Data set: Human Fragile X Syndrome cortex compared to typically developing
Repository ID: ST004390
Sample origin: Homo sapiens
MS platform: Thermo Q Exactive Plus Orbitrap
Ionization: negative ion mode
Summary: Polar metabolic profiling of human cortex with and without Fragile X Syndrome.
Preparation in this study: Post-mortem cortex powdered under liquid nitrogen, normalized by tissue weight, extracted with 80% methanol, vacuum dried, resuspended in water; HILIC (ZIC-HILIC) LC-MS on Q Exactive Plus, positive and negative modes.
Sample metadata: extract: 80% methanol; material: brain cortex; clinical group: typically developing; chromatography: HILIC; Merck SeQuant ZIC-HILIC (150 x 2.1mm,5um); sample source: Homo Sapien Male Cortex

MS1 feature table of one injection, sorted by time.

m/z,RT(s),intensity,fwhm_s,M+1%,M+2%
110.024,547,3.6e4,10,-,-
251.079,547,6.5e4,18,-,-
620.138,547,6.4e4,14,-,-
247.094,549,3.6e5,20,-,-
142.050,549,2.8e5,16,-,-
428.027,549,2.1e5,17,16,-
326.026,549,7.8e4,9,-,-
304.044,549,7.1e4,6,17,-
212.962,549,6.7e4,13,-,-
89.026,549,5.8e4,6,-,-
246.146,549,4.6e4,18,-,-
323.048,549,4.0e4,20,-,-
164.115,549,3.2e4,6,-,-
221.154,549,3.1e4,12,-,-
353.076,549,4.8e4,21,-,-
290.034,549,4.3e4,15,-,-
154.011,550,3.2e5,20,-,-
487.101,550,1.9e5,17,18,5
172.009,550,1.8e5,17,-,-
287.038,550,1.7e5,11,13,2
296.038,550,9.7e4,21,-,-
118.050,550,6.3e4,20,-,-
303.024,550,5.6e4,11,-,-
185.154,550,5.4e4,61,-,-
429.059,550,5.1e4,16,-,-
322.983,550,4.3e4,15,-,-
187.987,550,3.7e4,14,-,-
417.163,550,3.2e4,25,-,-
327.962,550,3.1e4,13,-,-
230.022,550,2.9e4,17,-,-
99.007,551,2.1e5,7,-,-
298.070,551,1.4e5,18,12,-
173.008,551,1.1e5,25,-,-
249.985,551,5.4e4,12,-,-
132.045,551,4.7e4,9,-,-
153.091,551,4.2e4,30,-,-
383.973,551,3.8e4,9,-,-
224.023,552,4.4e4,14,-,-
248.097,552,3.7e4,19,-,-
215.067,553,1.5e5,17,-,-
205.960,553,1.1e5,22,-,-
322.045,553,8.0e4,16,-,-
474.147,553,6.2e4,13,26,-
309.032,553,5.4e4,9,-,-
308.099,553,4.9e4,20,-,-
628.057,553,4.6e4,16,-,-
207.955,553,4.2e4,16,-,-
200.056,553,4.0e4,13,-,-
268.086,553,4.0e4,13,-,-
201.016,553,3.5e4,13,-,-
201.113,553,3.3e4,13,-,-
156.066,553,3.1e4,17,-,-
613.141,553,1.5e5,20,-,-
428.058,553,4.4e4,13,-,-
243.099,554,2.7e5,18,-,-
261.038,554,1.9e5,19,10,-
309.019,554,8.0e4,10,18,-
302.534,554,6.4e4,20,-,-
313.045,554,5.4e4,16,-,-
78.965,554,4.9e4,30,-,-
117.022,554,4.5e4,9,-,-
166.014,554,3.6e4,12,-,-
345.037,555,4.3e4,14,-,-
230.114,556,2.1e5,16,-,-
324.946,556,6.9e4,20,-,-
122.024,556,3.8e4,32,-,-
199.133,556,3.3e4,16,-,-
614.144,556,3.3e4,23,-,-
100.984,556,3.2e4,22,-,-
323.028,556,9.3e4,18,-,-
106.040,557,2.9e5,7,-,-
99.007,557,2.8e5,6,-,-
274.105,557,2.7e5,21,13,-
107.035,557,9.8e4,6,-,-
132.055,557,6.4e4,9,-,-
108.019,557,4.5e4,36,-,-
175.115,557,4.3e4,42,-,-
244.102,557,3.9e4,14,-,-
194.004,557,3.7e4,9,-,-
363.984,557,3.5e4,13,-,-
96.984,557,3.0e4,16,-,-
203.067,559,2.7e5,20,-,-
101.023,559,2.6e5,33,-,-
103.039,559,2.2e5,30,-,-
129.091,559,1.8e5,53,-,-
251.004,559,1.6e5,10,-,-
328.981,559,1.4e5,15,-,-
89.020,559,8.4e4,12,-,-
280.104,559,4.8e4,12,-,-
127.050,559,4.4e4,33,-,-
327.985,559,4.0e4,13,-,-
113.060,559,3.6e4,28,-,-
172.957,560,2.1e5,13,-,-
154.946,560,1.1e5,16,-,-
96.976,560,1.0e5,46,-,-
246.968,560,6.6e4,19,-,-
295.032,560,4.8e4,9,-,-
250.007,560,4.6e4,12,-,-
229.998,560,3.0e4,17,-,-
109.076,560,3.0e4,17,-,-
280.021,560,3.6e4,12,-,-
120.011,562,2.4e5,7,-,-
86.023,562,5.5e4,29,-,-
361.173,562,3.5e4,16,-,-
242.078,563,1.1e5,18,13,-
303.131,563,9.4e4,16,12,-
119.022,563,6.6e4,17,-,-
198.954,563,4.8e4,26,-,-
243.028,563,4.6e4,17,-,-
402.018,563,3.5e4,9,-,-
74.031,563,3.3e4,13,-,-
317.111,563,3.3e4,26,-,-
381.091,563,3.0e4,16,-,-
260.089,565,3.2e5,16,-,-
229.083,565,3.0e5,14,13,-
85.028,565,1.9e5,29,-,-
260.999,565,1.1e5,10,15,7
172.024,565,7.6e4,16,-,-
289.116,565,1.1e5,12,-,-
303.013,565,4.9e4,8,-,-
145.013,566,1.6e5,23,-,-
75.007,566,1.0e5,27,-,-
217.989,566,7.1e4,12,-,-
278.034,566,6.6e4,25,-,-
161.993,566,5.5e4,15,-,-
119.034,566,4.6e4,32,-,-
390.982,566,3.8e4,10,16,-
173.957,566,3.0e4,10,-,-
103.998,566,3.0e4,12,-,-
281.031,566,4.7e4,13,-,-
409.015,566,4.0e4,10,-,-
360.142,566,3.3e4,20,-,-
168.990,567,3.4e5,28,-,-
120.011,567,3.4e5,6,-,-
106.040,567,2.3e5,7,-,-
111.008,567,1.9e5,19,-,-
171.040,567,1.8e5,19,-,-
275.125,567,1.3e5,15,18,-
151.984,567,9.6e4,15,-,-
497.103,567,8.6e4,19,-,-
268.050,567,7.8e4,12,-,-
259.042,567,6.8e4,17,-,-
372.971,567,5.1e4,10,10,-
83.024,567,4.9e4,4,-,-
261.092,567,3.8e4,15,-,-
325.078,567,3.5e4,17,-,-
259.141,567,3.1e4,20,-,-
126.055,567,3.1e4,12,-,-
361.018,568,1.1e5,7,-,-
358.976,568,3.6e4,9,-,-
346.126,568,3.3e4,23,-,-
400.990,568,3.0e4,9,-,-
253.050,569,2.7e5,13,9,-
347.040,569,2.3e5,17,-,-
165.040,569,1.7e5,26,-,-
259.971,569,1.4e5,10,-,-
290.100,569,7.7e4,21,11,-
83.012,569,7.4e4,20,-,-
297.956,569,7.2e4,7,-,-
259.012,569,4.7e4,43,-,-
312.891,569,3.9e4,6,-,-
379.028,569,3.6e4,7,-,-
399.046,569,3.3e4,17,-,-
342.071,569,3.0e4,30,-,-
399.904,569,3.0e4,8,-,-
252.924,569,5.1e4,8,-,-
338.989,569,4.9e4,6,-,-
279.945,569,3.6e4,9,-,-
234.914,570,9.5e4,8,-,-
202.119,570,6.8e4,16,-,-
232.130,570,6.3e4,13,-,-
189.051,570,5.2e4,13,-,-
396.115,570,4.1e4,17,16,-
199.001,570,3.9e4,10,-,-
287.029,570,3.6e4,6,-,-
336.994,571,1.2e5,9,-,-
330.953,571,8.6e4,8,9,-
377.922,571,6.1e4,9,-,-
269.091,572,2.1e5,19,8,-
314.880,572,8.6e4,10,-,-
357.948,572,8.0e4,11,-,-
231.027,572,7.1e4,12,-,-
455.912,572,6.7e4,10,-,-
427.054,572,5.4e4,8,-,-
421.040,572,4.7e4,8,-,-
356.862,572,4.5e4,8,-,-
335.966,572,3.7e4,10,-,-
209.030,573,3.4e5,19,-,-
260.024,573,2.1e5,20,-,-
96.959,573,1.0e5,7,-,-
266.968,573,9.4e4,9,-,-
230.015,573,5.7e4,10,-,-
409.043,573,4.6e4,12,-,-
445.017,573,4.2e4,12,-,-
133.991,573,3.8e4,26,-,-
196.894,573,3.5e4,12,-,-
382.136,574,3.4e4,23,-,-
433.943,575,4.7e4,10,-,-
479.870,575,4.2e4,11,-,-
362.051,575,3.6e4,18,-,-
139.006,575,3.0e4,7,-,-
296.983,575,4.7e4,20,-,-
109.039,576,2.1e5,6,-,-
98.972,576,2.0e5,7,-,-
96.964,576,1.5e5,6,-,-
145.050,576,1.4e5,13,-,-
288.997,576,1.1e5,14,-,-
96.975,576,7.5e4,13,-,-
171.066,576,7.3e4,10,-,-
326.989,576,7.1e4,10,-,-
163.061,576,6.4e4,12,-,-
82.040,576,5.0e4,15,-,-
531.920,576,4.7e4,9,-,-
394.959,576,4.2e4,22,-,-
232.902,576,4.1e4,30,-,-
239.034,576,4.0e4,16,-,-
166.065,576,3.3e4,7,-,-
457.889,578,1.6e5,13,7,-
219.062,578,1.5e5,26,-,-
201.051,578,1.2e5,22,-,-
245.114,578,1.0e5,18,13,-
307.007,578,9.2e4,16,-,-
219.978,578,8.7e4,15,-,-
89.020,578,6.9e4,12,-,-
259.014,578,5.8e4,13,-,-
199.097,578,4.5e4,13,-,-
198.917,579,1.8e5,36,-,-
176.927,579,9.1e4,7,-,-
555.865,579,6.1e4,13,-,-
117.055,579,5.3e4,59,-,-
330.880,579,4.9e4,30,-,-
138.019,579,4.6e4,35,-,-
207.044,581,9.9e4,16,-,-
80.964,581,9.1e4,55,-,-
135.944,581,8.0e4,19,-,-
388.822,581,4.4e4,10,-,-
220.146,581,4.4e4,5,-,-
198.905,581,4.1e4,14,-,-
122.032,581,3.3e4,20,-,-
167.996,582,2.0e5,23,-,-
80.962,582,2.0e5,19,-,-
136.948,582,1.4e5,32,-,-
133.008,582,1.4e5,7,-,-
488.878,582,6.6e4,13,-,-
308.058,582,5.7e4,39,-,-
288.132,582,5.5e4,19,-,-
442.053,582,5.3e4,22,-,-
314.893,582,4.7e4,26,-,-
137.940,582,3.3e4,7,-,-
155.107,582,3.3e4,6,-,-
227.165,582,3.1e4,6,-,-
300.040,582,3.0e4,33,-,-
98.973,583,3.6e5,13,-,-
96.965,583,3.1e5,9,-,-
316.869,583,2.7e5,13,-,-
178.939,583,2.2e5,23,-,-
390.901,583,1.9e5,19,-,-
103.002,583,7.6e4,26,-,-
552.959,583,6.1e4,13,-,-
152.926,583,5.4e4,27,-,-
213.078,583,5.4e4,49,-,-
634.746,583,5.1e4,12,-,-
137.060,583,4.9e4,39,-,-
81.044,583,3.6e4,6,-,-
220.178,583,3.5e4,38,-,-
296.895,584,3.0e4,26,-,-
71.012,585,2.4e5,12,-,-
412.870,585,2.0e5,23,-,-
610.800,585,1.8e5,12,-,-
412.883,585,1.5e5,23,-,-
478.922,585,1.1e5,12,-,-
118.950,585,1.0e5,23,-,-
96.976,585,9.3e4,10,-,-
96.999,585,9.1e4,13,-,-
298.859,585,7.7e4,13,-,-
228.062,585,7.1e4,19,-,-
231.135,585,6.4e4,16,-,-
108.019,585,4.0e4,6,-,-
122.024,585,3.7e4,6,-,-
126.055,585,3.4e4,6,-,-
554.779,585,8.2e4,14,13,23
235.076,585,3.3e4,17,-,-
319.037,586,2.5e5,17,12,-
133.008,586,2.0e5,9,-,-
436.828,586,2.0e5,22,-,-
96.959,586,1.9e5,6,-,-
398.886,586,8.0e4,14,-,-
194.996,586,7.7e4,20,-,-
157.051,586,6.3e4,6,-,-
96.978,586,6.2e4,13,-,-
133.029,586,4.7e4,7,-,-
426.819,586,4.7e4,11,-,-
123.055,586,3.9e4,17,-,-
632.770,586,3.8e4,12,-,-
270.121,586,3.7e4,19,-,-
78.961,588,1.4e5,6,-,-
652.757,588,8.1e4,13,-,-
216.916,588,7.2e4,23,-,-
133.024,588,6.4e4,6,-,-
380.945,588,6.2e4,15,-,-
156.102,588,4.0e4,13,-,-
413.871,588,3.9e4,23,-,-
254.937,588,3.9e4,19,-,-
386.836,588,3.1e4,9,-,-
262.032,588,3.0e4,24,-,-
452.802,588,3.3e4,22,-,-
132.963,589,9.9e4,11,-,-
294.928,589,4.8e4,5,-,-
177.939,589,3.6e4,13,-,-
74.989,589,3.2e4,7,-,-
453.018,589,3.1e4,12,-,-
223.056,589,1.2e5,16,-,-
534.805,589,1.1e5,20,-,-
374.957,589,3.0e4,22,-,-
231.098,591,1.8e5,17,22,-
133.030,591,8.6e4,7,-,-
134.027,591,8.4e4,16,-,-
552.804,591,4.1e4,11,-,-
242.115,591,3.9e4,20,-,-
232.990,591,3.5e4,14,-,-
133.008,592,3.7e5,11,-,-
133.018,592,3.3e5,20,-,-
222.063,592,1.9e5,18,-,-
72.992,592,1.8e5,10,-,-
132.998,592,1.3e5,6,-,-
133.027,592,6.6e4,6,-,-
276.980,592,5.2e4,12,-,-
230.991,592,4.7e4,14,-,-
526.824,592,3.5e4,18,-,-
206.163,592,3.3e4,6,-,-
576.761,592,3.1e4,20,-,-
113.060,592,3.0e4,10,-,-
237.980,593,1.7e5,11,-,-
96.972,593,1.3e5,11,-,-
409.146,593,8.6e4,13,-,-
351.038,593,8.0e4,19,-,-
474.813,593,5.5e4,25,-,-
434.865,593,5.1e4,13,-,-
517.946,594,7.3e4,9,-,-
96.959,595,1.9e5,11,-,-
129.091,595,1.6e5,57,-,-
170.996,595,1.4e5,98,-,-
402.995,595,1.1e5,11,9,-
308.992,595,1.1e5,9,-,-
423.162,595,9.6e4,26,25,-
266.968,595,9.5e4,11,-,-
189.003,595,6.7e4,19,-,-
333.027,595,5.7e4,20,-,-
615.923,595,5.0e4,10,-,-
396.023,595,4.8e4,12,-,-
613.960,595,4.2e4,11,-,-
189.131,595,4.1e4,55,-,-
395.130,595,3.4e4,9,-,-
454.839,595,3.3e4,17,-,-
475.067,595,3.0e4,9,-,-
261.029,595,3.6e5,24,-,-
290.982,595,1.2e5,8,-,-
335.064,595,1.2e5,17,-,-
437.177,595,5.6e4,13,21,-
401.030,595,3.3e4,9,-,-
312.978,595,3.0e4,10,-,-
274.025,596,3.1e5,11,-,-
297.153,596,1.4e5,14,-,-
394.846,596,6.8e4,6,-,-
210.007,596,6.1e4,19,-,-
279.567,596,5.3e4,17,-,-
202.942,596,4.2e4,9,-,-
104.034,596,3.8e4,6,-,-
314.990,596,3.1e4,23,-,-
494.000,597,9.5e4,10,10,-
302.147,597,4.8e4,21,-,-
356.862,597,4.2e4,12,-,-
434.851,597,3.8e4,33,-,-
358.003,597,3.8e4,19,-,-
133.017,598,3.4e5,19,-,-
311.169,598,3.1e5,17,21,5
133.008,598,3.1e5,9,-,-
387.010,598,2.8e5,9,10,-
339.200,598,1.5e5,19,29,-
386.970,598,1.3e5,7,18,-
179.046,598,9.8e4,11,-,-
89.020,598,9.3e4,7,-,-
133.063,598,9.3e4,14,-,-
166.974,598,6.1e4,14,-,-
256.910,598,5.9e4,7,-,-
138.952,598,5.2e4,10,-,-
431.039,598,5.2e4,9,-,-
149.060,598,3.4e4,9,-,-
515.983,598,3.3e4,10,-,-
471.045,598,3.2e4,7,-,-
325.184,598,3.1e5,23,21,7
314.880,598,2.6e5,7,-,-
398.956,598,9.9e4,7,-,-
446.977,598,4.6e4,6,-,-
297.019,598,4.1e4,10,-,-
298.156,598,3.0e4,14,-,-
133.008,599,2.2e5,6,-,-
265.148,599,1.5e5,37,17,-
369.977,599,1.1e5,9,-,-
132.997,599,1.0e5,6,-,-
